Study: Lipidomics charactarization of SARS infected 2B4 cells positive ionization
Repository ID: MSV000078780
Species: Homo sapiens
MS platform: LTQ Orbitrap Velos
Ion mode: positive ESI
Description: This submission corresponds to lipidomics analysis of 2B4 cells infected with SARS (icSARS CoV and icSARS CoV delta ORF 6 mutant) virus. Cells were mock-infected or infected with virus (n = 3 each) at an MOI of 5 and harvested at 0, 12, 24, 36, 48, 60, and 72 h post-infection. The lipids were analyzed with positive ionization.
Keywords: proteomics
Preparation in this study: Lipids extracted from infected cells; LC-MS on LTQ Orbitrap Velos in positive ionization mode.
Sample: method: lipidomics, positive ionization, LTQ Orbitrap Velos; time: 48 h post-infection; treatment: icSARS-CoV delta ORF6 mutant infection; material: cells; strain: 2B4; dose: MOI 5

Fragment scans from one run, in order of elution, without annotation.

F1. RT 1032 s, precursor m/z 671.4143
top, >60%	615.3552
mid, 5-25%	237.0868,293.1392,323.1493,379.2173,633.4349,635.4071,653.4048,654.1759
low, <5%	209.0688,219.1152,259.0988,277.1913,347.1873,395.2485,411.3075,453.3269,529.3392,535.3411,559.3145,573.4587,597.3577,611.4167,612.3637,616.3984,636.4200,641.4081,654.9209

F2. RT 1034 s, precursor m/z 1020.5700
top, >60%	779.4072,835.5078
high, 25-60%	550.3751,778.4349,1003.6086
mid, 5-25%	265.2120,266.1562,493.2760,494.2375,495.2473,549.3356,551.3936,777.4128,780.1054,834.6505,1002.7048
low, <5%	209.1572,267.2114,675.6022,760.6691,829.2273,833.5674,836.3357,974.1356,975.5405,985.4114,990.6645,997.5311

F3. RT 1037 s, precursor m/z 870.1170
top, >60%	496.0476
mid, 5-25%	339.9731,514.0690,853.1024
low, <5%	468.0612

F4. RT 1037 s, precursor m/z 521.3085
top, >60%	521.3024
low, <5%	119.0853,184.0734,381.2160,395.1649,415.3183,445.2923,461.9508,479.9616

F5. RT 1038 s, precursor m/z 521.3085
top, >60%	503.3934
high, 25-60%	465.2575,485.3933,502.4787,504.3419,512.9852
mid, 5-25%	184.0751,237.1607,255.2903,285.3209,353.3325,369.0916,381.2279,385.3456,414.7615,415.4224,447.3925,451.3183,460.6526,461.2805,462.2453,475.3069,477.5014,479.3338,483.4034,484.4556,491.4662,512.1008

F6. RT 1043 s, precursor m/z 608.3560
top, >60%	465.1798
high, 25-60%	283.0632,291.2031,591.3468
mid, 5-25%	150.9788,165.0235,194.9858,209.0704,239.0311,253.0826,327.0582,335.2180
low, <5%	191.0712,235.0980,247.1753,273.1877,297.0645,317.2183,341.1606,371.0991,379.2116,590.6229

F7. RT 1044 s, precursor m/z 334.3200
top, >60%	285.2636
high, 25-60%	122.0396,315.2892
mid, 5-25%	123.0352,284.2686
low, <5%	74.0830,86.0557,118.0521,253.2959,271.2317,286.2496,289.2316,297.2655,316.2511

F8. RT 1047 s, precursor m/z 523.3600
top, >60%	184.0427,505.3500
high, 25-60%	504.3842
mid, 5-25%	185.0458
low, <5%	124.9650,233.1694,467.2872,505.9947

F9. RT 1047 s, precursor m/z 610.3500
top, >60%	153.0126
high, 25-60%	151.0156,165.0909,291.2317
mid, 5-25%	121.0648,147.0803,152.0190,197.0385,209.1170,247.2054,292.2350
low, <5%	107.0259,109.0229,122.0683,133.0857,135.0800,149.0963,151.0519,153.0481,163.1118,166.0942,191.1061,195.0414,241.0649,248.2095,285.0908,293.2386,355.0696

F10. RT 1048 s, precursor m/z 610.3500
top, >60%	467.1719
high, 25-60%	285.0488,291.1733,593.3322
mid, 5-25%	150.9578,152.9590,165.0419,209.0550,241.0190,253.0488,283.0429,284.0710,292.1765,329.0873,335.2224,355.0285,465.1965,466.2058,592.4200
low, <5%	151.9704,196.9884,235.0542,247.2234,293.1716,297.0630,336.2097,373.1186,379.1507

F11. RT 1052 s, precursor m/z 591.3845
top, >60%	440.3061
high, 25-60%	296.1556,427.2773,485.3324,515.3068,574.3779
mid, 5-25%	208.0865,239.0783,252.1173,264.1606,266.1537,283.1148,292.1473,334.1490,339.2410,352.2345,380.2436,383.2662,396.2616,397.3002,410.2813,443.2651,456.3361,457.2465,471.3029,484.3597,500.3453,528.3481

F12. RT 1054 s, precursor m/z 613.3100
top, >60%	596.5045
high, 25-60%	469.2406,553.4148,594.8085,595.5053
mid, 5-25%	153.0077,209.1689,233.1360,287.1491,291.2870,292.2882,317.1279,318.1844,339.1314,358.1448,449.3631,462.3036,468.2088,470.2464,477.4206,507.4686,522.3834,525.3307,537.2560,557.3724,577.3786,582.5987,583.4356
